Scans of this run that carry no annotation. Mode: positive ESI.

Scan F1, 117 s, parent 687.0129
[622.033,100],[377.009,40],[641.014,30],[602.020,29],[131.004,24],[621.985,17],[245.932,15],[408.836,15],[641.448,15],[667.005,15]

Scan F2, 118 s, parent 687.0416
[622.030,100],[641.010,78],[377.021,43],[623.018,39],[131.002,32],[287.961,28],[559.026,28],[624.012,26],[325.093,26],[602.037,25]

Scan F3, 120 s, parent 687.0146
[622.026,100],[641.018,25],[377.019,22],[376.947,20],[602.016,19],[414.946,16],[247.239,14],[519.995,14],[538.010,14],[234.041,14]

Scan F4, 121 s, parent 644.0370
[641.004,100],[641.526,34],[602.026,29],[583.016,10],[518.014,10],[251.922,9],[642.498,9],[501.992,8],[521.475,8],[522.943,8]

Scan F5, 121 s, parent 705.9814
[644.008,100],[705.984,40],[645.016,24],[622.025,17],[602.023,16],[603.041,12],[643.943,11],[567.014,10],[226.823,8],[461.873,7]

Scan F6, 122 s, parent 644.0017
[644.010,100],[641.004,13],[602.020,6],[641.493,5],[622.033,2],[642.000,2],[582.019,2],[521.995,1],[542.006,1],[204.962,1]

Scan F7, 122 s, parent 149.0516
[105.033,100],[99.004,61],[115.997,61],[106.028,44],[146.058,41],[95.087,36],[78.999,31],[117.049,27]

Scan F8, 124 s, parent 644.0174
[644.011,100],[640.996,26],[602.026,17],[641.499,7],[416.983,3],[582.004,3],[420.976,3],[417.925,3],[641.777,3],[453.293,3]

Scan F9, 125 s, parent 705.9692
[644.005,100],[645.017,20],[602.021,14],[622.028,8],[555.033,7],[623.035,7],[644.081,7],[603.026,7],[398.014,6],[523.029,6]

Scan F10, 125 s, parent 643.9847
[641.004,100],[602.017,52],[641.501,23],[603.020,9],[455.980,9],[396.815,8],[351.950,7],[582.017,7],[606.089,7],[639.983,7]

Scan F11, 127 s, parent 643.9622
[641.001,100],[602.015,49],[641.507,35],[603.021,28],[637.955,21],[540.008,19],[81.046,16],[514.424,14],[464.911,13],[562.024,13]

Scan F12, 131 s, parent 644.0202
[641.001,100],[602.023,86],[641.495,33],[243.938,18],[642.501,14],[245.932,11],[456.898,11],[642.007,10],[562.014,10],[586.247,9]

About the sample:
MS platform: impact
Study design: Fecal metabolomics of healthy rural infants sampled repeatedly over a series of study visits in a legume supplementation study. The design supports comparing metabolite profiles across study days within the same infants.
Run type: blank
Method: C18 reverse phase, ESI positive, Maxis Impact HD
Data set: Malawi Legume Study
Repository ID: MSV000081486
